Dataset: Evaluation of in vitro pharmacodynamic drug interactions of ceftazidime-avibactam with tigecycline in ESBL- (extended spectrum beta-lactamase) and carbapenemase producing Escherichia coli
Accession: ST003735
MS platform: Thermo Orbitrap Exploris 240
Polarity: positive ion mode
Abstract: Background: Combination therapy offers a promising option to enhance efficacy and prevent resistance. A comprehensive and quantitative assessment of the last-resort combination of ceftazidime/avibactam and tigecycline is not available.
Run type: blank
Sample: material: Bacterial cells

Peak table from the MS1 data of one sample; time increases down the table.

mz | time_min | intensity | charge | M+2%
819.3011 | 0.78 | 1.2e5 | 1 | -
101.0596 | 0.78 | 1.1e5 | - | -
717.2287 | 0.78 | 9.2e4 | - | -
211.1691 | 0.78 | 9.0e4 | - | -
351.2163 | 0.78 | 8.7e4 | - | -
308.0254 | 0.78 | 8.4e4 | - | -
778.5159 | 0.78 | 8.2e4 | 1 | -
786.2799 | 0.78 | 8.2e4 | - | -
123.0803 | 0.78 | 7.0e4 | - | -
193.1584 | 0.78 | 6.5e4 | - | -
790.2464 | 0.78 | 6.4e4 | - | -
211.1439 | 0.78 | 5.8e4 | - | -
772.6130 | 0.78 | 5.6e4 | - | -
368.4247 | 0.80 | 2.7e5 | 1 | -
334.3375 | 0.80 | 1.9e5 | - | -
360.3623 | 0.80 | 1.7e5 | - | -
356.2640 | 0.80 | 1.6e5 | - | -
312.3621 | 0.80 | 1.3e5 | - | -
312.2380 | 0.80 | 1.2e5 | - | -
522.5967 | 0.80 | 8.2e4 | - | -
225.1232 | 0.80 | 6.8e4 | - | -
253.2637 | 0.81 | 2.7e5 | - | -
281.2949 | 0.81 | 2.7e5 | - | -
256.2997 | 0.81 | 1.3e5 | - | -
342.3727 | 0.81 | 1.2e5 | - | -
400.3784 | 0.81 | 1.1e5 | - | -
91.0524 | 0.81 | 1.1e5 | - | -
340.3571 | 0.81 | 1.0e5 | - | -
833.2399 | 0.81 | 9.0e4 | - | -
211.1328 | 0.81 | 8.3e4 | - | -
696.4368 | 0.83 | 3.4e5 | - | -
369.3837 | 0.83 | 3.2e5 | - | -
258.2789 | 0.83 | 3.0e5 | - | -
228.2684 | 0.83 | 2.0e5 | - | -
430.3888 | 0.83 | 1.6e5 | - | -
386.2384 | 0.83 | 1.3e5 | - | -
372.3468 | 0.83 | 1.1e5 | - | -
518.3168 | 0.83 | 1.1e5 | - | -
562.3426 | 0.83 | 1.1e5 | - | -
286.3102 | 0.83 | 1.0e5 | - | -
474.2906 | 0.83 | 1.0e5 | - | -
430.2643 | 0.83 | 9.6e4 | - | -
267.1800 | 0.83 | 7.1e4 | - | -
328.3208 | 0.83 | 4.4e4 | - | -
349.1830 | 0.84 | 4.0e5 | - | -
321.1308 | 0.84 | 3.7e5 | - | -
244.2269 | 0.84 | 3.6e5 | - | -
243.2793 | 0.84 | 3.4e5 | - | -
385.3786 | 0.84 | 2.9e5 | - | -
209.1382 | 0.84 | 2.6e5 | - | -
415.2537 | 0.84 | 2.3e5 | - | -
158.1902 | 0.84 | 2.3e5 | - | -
836.6304 | 0.84 | 2.1e5 | 1 | -
434.2860 | 0.84 | 2.0e5 | - | -
256.1753 | 0.84 | 2.0e5 | - | -
133.0858 | 0.84 | 1.8e5 | - | -
274.2739 | 0.84 | 1.8e5 | - | -
453.3434 | 0.84 | 1.7e5 | - | -
144.1745 | 0.84 | 1.6e5 | - | -
253.1645 | 0.84 | 1.4e5 | - | -
223.1539 | 0.84 | 1.4e5 | - | -
246.2427 | 0.84 | 1.4e5 | - | -
284.2945 | 0.84 | 1.4e5 | - | -
216.1958 | 0.84 | 1.2e5 | - | -
446.2592 | 0.84 | 1.1e5 | - | -
314.2170 | 0.84 | 1.1e5 | - | -
402.2332 | 0.84 | 1.1e5 | - | -
177.1119 | 0.84 | 1.1e5 | - | -
226.2163 | 0.84 | 1.1e5 | - | -
418.2645 | 0.84 | 9.6e4 | - | -
606.3691 | 0.84 | 8.4e4 | - | -
520.3122 | 0.84 | 8.3e4 | - | -
476.2872 | 0.84 | 7.2e4 | - | -
282.1908 | 0.84 | 6.9e4 | - | -
330.2119 | 0.84 | 6.8e4 | - | -
175.0964 | 0.84 | 5.2e4 | - | -
792.6044 | 0.84 | 3.8e4 | - | -
261.1307 | 0.86 | 4.1e5 | 1 | -
277.1046 | 0.86 | 3.0e5 | - | -
130.1589 | 0.86 | 2.7e5 | - | -
184.9854 | 0.86 | 1.3e5 | - | -
111.0915 | 0.86 | 1.2e5 | - | -
273.1671 | 0.86 | 6.5e4 | - | -
186.9809 | 0.86 | 5.6e4 | - | -
245.1358 | 0.86 | 5.1e4 | - | -
181.9881 | 0.86 | 4.8e4 | - | -
215.1252 | 0.86 | 4.2e4 | - | -
125.9861 | 0.86 | 3.7e4 | - | -
284.2066 | 0.86 | 3.4e4 | - | -
225.1266 | 0.87 | 1.2e5 | - | -
194.1174 | 0.87 | 7.0e4 | - | -
803.2420 | 0.87 | 4.8e4 | - | -
730.2240 | 0.87 | 2.9e4 | - | -
707.4902 | 0.89 | 3.3e5 | 1 | -
97.0759 | 0.89 | 4.6e4 | - | -
723.5122 | 0.89 | 2.8e4 | - | -
224.0949 | 0.89 | 1.6e4 | - | -
725.1400 | 0.89 | 1.5e4 | - | -
233.0784 | 0.91 | 3.5e5 | 1 | 9
88.1119 | 0.91 | 1.0e5 | - | -
168.0687 | 0.91 | 7.4e4 | - | -
261.1115 | 0.91 | 5.4e4 | - | -
268.2117 | 0.91 | 3.3e4 | - | -
119.1177 | 0.91 | 2.3e4 | - | -
172.9769 | 0.91 | 2.0e4 | - | -
247.1150 | 0.91 | 2.0e4 | - | -
163.0389 | 0.91 | 1.8e4 | - | -
155.1542 | 0.91 | 1.8e4 | - | -
291.1411 | 0.91 | 1.4e4 | - | -
260.1151 | 0.91 | 1.4e4 | - | -
804.2426 | 0.92 | 3.3e4 | 1 | -
212.1492 | 0.92 | 2.9e4 | - | -
877.2606 | 0.92 | 2.6e4 | - | -
203.1085 | 0.92 | 2.0e4 | - | -
152.0997 | 0.92 | 1.9e4 | - | -
159.0822 | 0.92 | 1.9e4 | - | -
277.0854 | 0.92 | 1.7e4 | - | -
729.2235 | 0.94 | 6.0e4 | - | -
240.1804 | 0.94 | 5.4e4 | - | -
878.2605 | 0.94 | 3.0e4 | 1 | -
226.1648 | 0.94 | 2.6e4 | - | -
107.0702 | 0.94 | 1.8e4 | - | -
687.2006 | 0.94 | 1.8e4 | - | -
174.0816 | 0.94 | 1.8e4 | - | -
239.1026 | 0.94 | 1.4e4 | - | -
748.5411 | 0.94 | 1.2e4 | - | -
275.1100 | 0.97 | 4.0e4 | - | -
178.1337 | 0.97 | 1.8e4 | - | -
253.1282 | 0.97 | 1.6e4 | - | -
240.0962 | 0.98 | 1.9e4 | - | -
168.1229 | 0.98 | 1.8e4 | - | -
192.1382 | 0.98 | 1.5e4 | - | -
204.1957 | 0.98 | 1.4e4 | - | -
151.0963 | 1.00 | 2.4e5 | - | -
173.0783 | 1.00 | 2.4e5 | - | -
190.1801 | 1.00 | 9.2e4 | - | -
238.0992 | 1.00 | 7.4e4 | - | -
227.1753 | 1.00 | 5.3e4 | - | -
195.0916 | 1.00 | 4.9e4 | - | -
189.0522 | 1.00 | 3.6e4 | - | -
231.0838 | 1.00 | 2.8e4 | - | -
202.1800 | 1.00 | 2.5e4 | - | -
172.1694 | 1.00 | 1.8e4 | - | -
210.1348 | 1.01 | 1.2e5 | - | -
176.1644 | 1.01 | 7.6e4 | - | -
80.0493 | 1.01 | 5.3e4 | - | -
184.1695 | 1.01 | 1.9e4 | - | -
203.0889 | 1.01 | 1.8e4 | - | -
206.1386 | 1.01 | 1.8e4 | - | -
188.1644 | 1.01 | 1.6e4 | - | -
187.1440 | 1.01 | 1.6e4 | - | -
180.1017 | 1.01 | 1.3e4 | - | -
208.1542 | 1.03 | 2.2e4 | - | -
90.0912 | 1.03 | 2.2e4 | - | -
210.1123 | 1.03 | 1.5e4 | - | -
817.6092 | 1.12 | 1.4e4 | - | -
332.3168 | 1.14 | 1.4e4 | - | -
131.0530 | 1.14 | 1.3e4 | - | -
70.0650 | 1.15 | 3.9e5 | - | -
139.0864 | 1.17 | 3.9e4 | - | -
863.1420 | 1.17 | 2.0e4 | - | -
527.8487 | 1.18 | 1.3e4 | - | -
342.2019 | 1.18 | 1.3e4 | - | -
104.1068 | 1.20 | 1.2e5 | - | -
332.3162 | 1.20 | 2.5e4 | - | -
882.4900 | 1.20 | 2.1e4 | - | -
167.0813 | 1.20 | 1.8e4 | - | -
120.0554 | 1.20 | 1.5e4 | - | -
430.3636 | 1.20 | 1.3e4 | - | -
775.5793 | 1.22 | 2.5e4 | - | -
138.0548 | 1.22 | 2.1e4 | - | -
792.4489 | 1.22 | 2.0e4 | - | -
833.7640 | 1.22 | 1.9e4 | - | -
130.0497 | 1.23 | 1.8e5 | - | -
209.0918 | 1.23 | 1.5e5 | 1 | -
197.1283 | 1.23 | 7.9e4 | - | -
155.1177 | 1.23 | 7.0e4 | - | -
113.0708 | 1.23 | 6.6e4 | - | -
195.1126 | 1.23 | 6.0e4 | - | -
141.1021 | 1.23 | 5.4e4 | - | -
181.0969 | 1.23 | 5.3e4 | - | -
167.1176 | 1.23 | 5.0e4 | - | -
153.1020 | 1.23 | 4.2e4 | - | -
99.0551 | 1.23 | 4.1e4 | - | -
125.0707 | 1.23 | 3.9e4 | - | -
127.0864 | 1.23 | 3.4e4 | - | -
154.0973 | 1.23 | 2.8e4 | - | -
169.0969 | 1.23 | 2.6e4 | - | -
199.1439 | 1.23 | 2.4e4 | - | -
872.6484 | 1.23 | 2.4e4 | - | -
221.1030 | 1.23 | 2.3e4 | - | -
134.0711 | 1.23 | 2.3e4 | - | -
581.5720 | 1.23 | 2.3e4 | - | -
279.0929 | 1.23 | 2.0e4 | - | -
172.0966 | 1.23 | 2.0e4 | - | -
681.8439 | 1.23 | 1.9e4 | - | -
324.1913 | 1.23 | 1.6e4 | - | -
89.0708 | 1.23 | 1.5e4 | - | -
223.1074 | 1.23 | 1.4e4 | - | -
588.5508 | 1.23 | 1.3e4 | - | -
166.0972 | 1.23 | 1.3e4 | - | -
198.1235 | 1.25 | 8.8e4 | 1 | -
211.1075 | 1.25 | 6.2e4 | - | -
183.1489 | 1.25 | 5.8e4 | - | -
195.0762 | 1.25 | 5.2e4 | - | -
800.3113 | 1.25 | 2.7e4 | - | -
858.4955 | 1.25 | 2.4e4 | - | -
245.1282 | 1.25 | 2.1e4 | - | -
825.1855 | 1.25 | 2.1e4 | - | -
177.0769 | 1.25 | 2.0e4 | - | -
225.0868 | 1.25 | 2.0e4 | - | -
162.0759 | 1.25 | 2.0e4 | - | -
177.1020 | 1.25 | 1.8e4 | - | -
817.1802 | 1.25 | 1.7e4 | - | -
371.3152 | 1.25 | 1.6e4 | - | -
453.3975 | 1.25 | 1.6e4 | - | -
153.0656 | 1.25 | 1.6e4 | - | -
891.9964 | 1.25 | 1.6e4 | - | -
688.5191 | 1.25 | 1.5e4 | - | -
816.8926 | 1.25 | 1.5e4 | - | -
571.4602 | 1.25 | 1.5e4 | - | -
226.1264 | 1.25 | 1.4e4 | - | -
214.1183 | 1.25 | 1.3e4 | - | -
171.1490 | 1.26 | 1.3e5 | - | -
205.0969 | 1.26 | 9.9e4 | - | -
83.0602 | 1.26 | 7.3e4 | - | -
119.0894 | 1.26 | 5.3e4 | - | -
148.0966 | 1.26 | 5.1e4 | - | -
212.1391 | 1.26 | 4.7e4 | - | -
614.4827 | 1.26 | 4.2e4 | - | -
126.0547 | 1.26 | 3.2e4 | - | -
183.0761 | 1.26 | 2.8e4 | - | -
176.0915 | 1.26 | 2.8e4 | - | -
247.1108 | 1.26 | 2.1e4 | - | -
140.0816 | 1.26 | 2.1e4 | - | -
159.1126 | 1.26 | 2.1e4 | - | -
138.0911 | 1.26 | 2.0e4 | - | -
167.1540 | 1.26 | 1.5e4 | - | -
210.1235 | 1.26 | 1.5e4 | - | -
214.1265 | 1.26 | 1.5e4 | - | -
168.0765 | 1.26 | 1.4e4 | - | -
291.1335 | 1.26 | 1.4e4 | - | -
180.0766 | 1.26 | 1.4e4 | - | -
75.0551 | 1.26 | 1.4e4 | - | -
96.9216 | 1.26 | 1.3e4 | - | -
109.0759 | 1.26 | 1.3e4 | - | -
129.1020 | 1.28 | 4.8e4 | - | -
136.0615 | 1.28 | 4.1e4 | - | -
121.0646 | 1.28 | 2.3e4 | - | -
808.8887 | 1.28 | 2.1e4 | - | -
643.4840 | 1.28 | 1.9e4 | - | -
148.0774 | 1.28 | 1.7e4 | - | -
213.1595 | 1.28 | 1.4e4 | - | -
304.3105 | 1.28 | 1.3e4 | - | -
128.0816 | 1.29 | 3.7e4 | - | -
129.0656 | 1.29 | 3.6e4 | - | -
798.2619 | 1.29 | 2.5e4 | - | -
800.7410 | 1.29 | 2.1e4 | - | -
350.3260 | 1.29 | 2.1e4 | - | -
143.0813 | 1.29 | 2.0e4 | - | -
124.0853 | 1.29 | 1.9e4 | - | -
145.0970 | 1.29 | 1.6e4 | - | -
568.5767 | 1.29 | 1.3e4 | - | -
132.0653 | 1.31 | 2.7e5 | - | -
76.0391 | 1.31 | 1.8e5 | - | -
84.0806 | 1.31 | 1.5e5 | - | -
100.0755 | 1.31 | 1.3e5 | - | -
114.0660 | 1.31 | 1.0e5 | - | -
115.0864 | 1.31 | 8.0e4 | - | -
226.1183 | 1.31 | 5.8e4 | - | -
131.1177 | 1.31 | 5.5e4 | - | -
154.0860 | 1.31 | 3.4e4 | - | -
112.0755 | 1.31 | 2.9e4 | - | -
69.0446 | 1.31 | 2.8e4 | - | -
105.0697 | 1.31 | 2.5e4 | - | -
817.0369 | 1.31 | 2.5e4 | - | -
238.0992 | 1.31 | 2.4e4 | - | -
808.6024 | 1.31 | 2.3e4 | - | -
170.1286 | 1.31 | 2.0e4 | - | -
269.1066 | 1.31 | 2.0e4 | - | -
189.1020 | 1.31 | 1.7e4 | - | -
690.5181 | 1.31 | 1.5e4 | - | -
779.5823 | 1.31 | 1.5e4 | - | -
235.1187 | 1.32 | 2.1e5 | - | -
134.0809 | 1.32 | 2.1e5 | 1 | -
88.0755 | 1.32 | 7.2e4 | - | -
181.1333 | 1.32 | 6.6e4 | - | -
256.1653 | 1.32 | 6.0e4 | - | -
240.1340 | 1.32 | 5.4e4 | - | -
377.3258 | 1.32 | 2.6e4 | - | -
584.4722 | 1.32 | 2.5e4 | - | -
172.1061 | 1.32 | 2.0e4 | - | -
178.0609 | 1.32 | 1.7e4 | - | -
855.9683 | 1.32 | 1.6e4 | - | -
254.1496 | 1.34 | 7.3e4 | - | -
259.1226 | 1.34 | 6.2e4 | - | -
841.9124 | 1.34 | 3.0e4 | - | -
798.5958 | 1.34 | 2.8e4 | - | -
800.4544 | 1.34 | 2.7e4 | - | -
81.0445 | 1.34 | 2.2e4 | - | -
102.0912 | 1.34 | 2.1e4 | - | -
339.3446 | 1.34 | 1.9e4 | - | -
207.0874 | 1.34 | 1.4e4 | - | -
149.0595 | 1.34 | 1.4e4 | - | -
242.1861 | 1.35 | 8.0e4 | 1 | -
215.1024 | 1.35 | 4.9e4 | - | -
155.0813 | 1.35 | 3.4e4 | - | -
778.5152 | 1.35 | 3.3e4 | - | -
610.6235 | 1.35 | 2.9e4 | - | -
800.5974 | 1.35 | 2.8e4 | - | -
783.8704 | 1.35 | 2.6e4 | - | -
85.0759 | 1.35 | 1.5e4 | - | -
582.5923 | 1.37 | 3.1e4 | - | -
179.0925 | 1.37 | 2.7e4 | - | -
675.7566 | 1.37 | 2.7e4 | - | -
229.1989 | 1.37 | 2.5e4 | - | -
361.3653 | 1.37 | 2.2e4 | - | -
143.0894 | 1.37 | 2.1e4 | - | -
739.8854 | 1.37 | 1.9e4 | 3 | -
734.0494 | 1.37 | 1.8e4 | - | -
61.0476 | 1.37 | 1.5e4 | - | -
209.1282 | 1.37 | 1.4e4 | - | -
141.0656 | 1.37 | 1.4e4 | - | -
122.0962 | 1.39 | 3.7e4 | - | -
215.1176 | 1.39 | 3.0e4 | - | -
817.2743 | 1.39 | 2.6e4 | 3 | -
682.1781 | 1.39 | 2.4e4 | - | -
336.3256 | 1.39 | 1.6e4 | - | -
322.2221 | 1.39 | 1.6e4 | - | -
183.0915 | 1.39 | 1.3e4 | - | -
268.1038 | 1.40 | 3.9e4 | - | -
121.0839 | 1.40 | 2.4e4 | - | -
701.1906 | 1.40 | 2.0e4 | 3 | -
833.6203 | 1.40 | 2.0e4 | - | -
186.1486 | 1.40 | 1.6e4 | - | -
480.3525 | 1.40 | 1.6e4 | - | -
121.9660 | 1.40 | 1.5e4 | - | -
144.9819 | 1.42 | 2.9e5 | 1 | 57
74.0599 | 1.42 | 2.5e5 | - | -
74.0962 | 1.42 | 2.0e5 | - | -
453.3247 | 1.42 | 1.9e5 | - | -
104.0704 | 1.42 | 1.8e5 | - | -
242.1497 | 1.42 | 5.8e4 | - | -
94.0650 | 1.42 | 5.4e4 | - | -
243.1700 | 1.42 | 4.6e4 | - | -
600.4671 | 1.42 | 3.6e4 | - | -
200.1391 | 1.42 | 3.5e4 | - | -
116.0732 | 1.42 | 3.1e4 | - | -
387.1927 | 1.42 | 2.9e4 | - | -
587.5476 | 1.42 | 2.9e4 | - | -
733.5474 | 1.42 | 2.8e4 | - | -
567.5725 | 1.42 | 2.7e4 | - | -
808.7460 | 1.42 | 2.5e4 | - | -
740.5544 | 1.42 | 2.3e4 | - | -
748.5594 | 1.42 | 1.9e4 | - | -
174.1275 | 1.42 | 1.9e4 | - | -
856.6373 | 1.42 | 1.8e4 | - | -
219.0795 | 1.42 | 1.6e4 | - | -
603.5213 | 1.42 | 1.4e4 | - | -
75.0551 | 1.42 | 1.4e4 | - | -
156.0719 | 1.42 | 1.4e4 | - | -
116.0874 | 1.42 | 1.3e4 | - | -
200.1643 | 1.42 | 1.3e4 | - | -
226.1799 | 1.43 | 2.0e5 | 1 | -
147.1126 | 1.43 | 1.7e5 | - | -
228.1955 | 1.43 | 1.1e5 | - | -
273.1383 | 1.43 | 1.1e5 | - | -
438.3784 | 1.43 | 9.9e4 | 1 | -
270.1810 | 1.43 | 9.7e4 | - | -
226.1548 | 1.43 | 7.4e4 | - | -
228.1704 | 1.43 | 7.1e4 | - | -
244.1904 | 1.43 | 6.9e4 | - | -
496.4201 | 1.43 | 5.5e4 | 1 | -
284.1965 | 1.43 | 5.4e4 | - | -
157.0969 | 1.43 | 3.4e4 | - | -
245.0951 | 1.43 | 3.4e4 | - | -
797.9277 | 1.43 | 3.3e4 | - | -
216.1955 | 1.43 | 3.0e4 | - | -
122.0711 | 1.43 | 2.9e4 | - | -
136.0755 | 1.43 | 2.8e4 | - | -
856.3027 | 1.43 | 2.6e4 | - | -
172.1330 | 1.43 | 2.5e4 | - | -
475.2967 | 1.43 | 2.3e4 | - | -
185.1282 | 1.43 | 2.3e4 | - | -
473.2507 | 1.43 | 2.1e4 | - | -
527.4340 | 1.43 | 2.1e4 | - | -
384.3467 | 1.43 | 2.1e4 | - | -
604.3834 | 1.43 | 2.0e4 | - | -
240.1704 | 1.43 | 1.9e4 | - | -
190.0505 | 1.43 | 1.8e4 | - | -
628.4982 | 1.43 | 1.7e4 | - | -
95.0602 | 1.43 | 1.7e4 | - | -
83.0833 | 1.43 | 1.6e4 | - | -
702.5341 | 1.43 | 1.4e4 | - | -
274.1461 | 1.43 | 1.4e4 | - | -
91.0535 | 1.43 | 1.3e4 | - | -
537.5345 | 1.45 | 3.6e5 | 1 | -
565.5657 | 1.45 | 2.9e5 | - | -
130.0860 | 1.45 | 1.4e5 | - | -
133.1050 | 1.45 | 9.8e4 | - | -
